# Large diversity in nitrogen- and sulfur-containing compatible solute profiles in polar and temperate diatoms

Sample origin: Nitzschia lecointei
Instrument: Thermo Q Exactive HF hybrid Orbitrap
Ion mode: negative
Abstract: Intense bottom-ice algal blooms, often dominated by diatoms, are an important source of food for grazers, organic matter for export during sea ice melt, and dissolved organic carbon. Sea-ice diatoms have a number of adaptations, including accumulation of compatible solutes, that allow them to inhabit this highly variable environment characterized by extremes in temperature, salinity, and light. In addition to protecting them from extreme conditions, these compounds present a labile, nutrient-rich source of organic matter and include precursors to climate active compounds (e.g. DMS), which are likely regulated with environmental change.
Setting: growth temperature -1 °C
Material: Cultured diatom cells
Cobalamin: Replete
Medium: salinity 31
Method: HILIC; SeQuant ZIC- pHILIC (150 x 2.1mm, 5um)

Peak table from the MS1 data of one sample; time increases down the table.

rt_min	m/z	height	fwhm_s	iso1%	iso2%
16.43	60.957	3.8e5	31	-	-
16.43	165.040	1.4e5	30	-	-
16.45	91.021	9.8e4	7	-	-
16.46	84.008	1.5e5	48	-	-
16.46	113.035	1.3e5	21	-	-
16.46	117.018	1.2e5	19	-	-
16.48	122.035	5.0e5	6	-	-
16.48	198.078	2.6e5	6	-	-
16.48	133.040	1.9e5	9	-	-
16.48	166.061	1.5e5	8	-	-
16.49	92.024	6.9e5	7	-	-
16.49	61.115	6.4e5	26	-	-
16.49	134.035	4.9e5	5	-	-
16.49	124.051	3.8e5	6	-	-
16.49	227.421	2.0e5	25	-	-
16.49	111.019	1.9e5	22	-	-
16.49	190.073	1.6e5	29	-	-
16.49	94.029	1.6e5	22	-	-
16.49	135.055	1.5e5	18	-	-
16.49	150.030	1.4e5	7	-	-
16.49	115.075	1.3e5	37	-	-
16.49	96.056	9.9e4	6	-	-
16.51	82.029	5.7e5	6	-	-
16.51	158.007	4.7e5	444	-	-
16.51	66.009	4.3e5	18	-	-
16.51	65.997	3.9e5	21	-	-
16.51	95.024	3.9e5	7	-	-
16.51	100.039	1.4e5	42	-	-
16.51	143.107	1.3e5	16	-	-
16.51	112.039	8.2e4	7	-	-
16.53	96.968	2.0e5	30	-	-
16.53	108.056	1.1e5	9	-	-
16.54	61.005	2.4e5	13	-	-
16.56	113.023	1.0e5	12	-	-
16.57	122.967	8.6e4	4	-	-
16.59	61.027	3.2e5	22	-	-
16.59	61.998	1.8e5	18	-	-
16.59	141.000	1.7e5	101	-	-
16.62	61.017	5.7e5	6	-	-
16.62	337.906	1.8e5	74	-	-
16.62	71.013	1.8e5	49	-	-
16.64	138.066	2.6e5	24	-	-
16.64	125.035	2.3e5	20	-	-
16.64	61.010	1.6e5	8	-	-
16.64	60.974	1.6e5	12	-	-
16.65	146.071	2.2e5	27	-	-
16.65	202.073	2.1e5	29	-	-
16.65	238.892	1.6e5	10	-	-
16.67	118.040	6.2e5	6	-	-
16.67	131.035	6.0e5	8	-	-
16.67	171.067	4.7e5	8	-	-
16.67	157.051	4.1e5	8	-	-
16.67	160.051	2.5e5	7	-	-
16.67	172.062	1.9e5	21	-	-
16.67	185.083	1.5e5	8	-	-
16.67	237.124	1.2e5	4	-	-
16.67	134.981	1.2e5	28	-	-
16.67	73.028	1.1e5	6	-	-
16.68	61.115	3.9e5	12	-	-
16.68	146.035	2.1e5	25	-	-
16.68	171.011	1.4e5	20	-	-
16.68	127.050	1.4e5	12	-	-
16.68	69.008	1.1e5	10	-	-
16.68	191.057	1.0e5	8	-	-
16.68	87.044	1.0e5	8	-	-
16.70	100.039	1.3e5	11	-	-
16.73	164.046	1.5e5	27	-	-
16.73	101.060	1.4e5	17	-	-
16.76	134.071	1.4e5	18	-	-
16.78	117.018	1.5e5	43	-	-
16.79	137.035	2.5e5	30	-	-
16.79	173.082	1.4e5	9	-	-
16.79	99.008	7.4e4	6	-	-
16.81	61.027	3.1e5	35	-	-
16.81	98.955	2.0e5	43	-	-
16.83	249.970	1.5e5	42	-	-
16.83	91.021	1.4e5	8	-	-
16.84	133.040	2.3e5	8	-	-
16.84	216.089	2.0e5	11	-	-
16.84	89.013	1.8e5	21	-	-
16.84	72.008	1.8e5	24	-	-
16.84	119.024	1.7e5	11	-	-
16.84	88.003	1.2e5	13	-	-
16.87	130.040	5.8e5	18	-	-
16.87	123.055	5.5e5	8	-	-
16.87	107.024	5.2e5	6	-	-
16.87	110.035	5.0e5	6	-	-
16.87	107.043	4.7e5	5	-	-
16.87	108.019	4.1e5	7	-	-
16.87	175.062	4.0e5	13	-	-
16.87	90.009	3.5e5	9	-	-
16.87	116.024	2.4e5	26	-	-
16.87	160.051	2.3e5	5	-	-
16.87	135.055	1.8e5	12	-	-
16.87	166.054	1.6e5	33	-	-
16.87	139.050	1.5e5	18	-	-
16.87	161.082	1.4e5	8	-	-
16.87	123.019	1.2e5	11	-	-
16.87	174.067	1.2e5	9	-	-
16.87	119.060	1.0e5	8	-	-
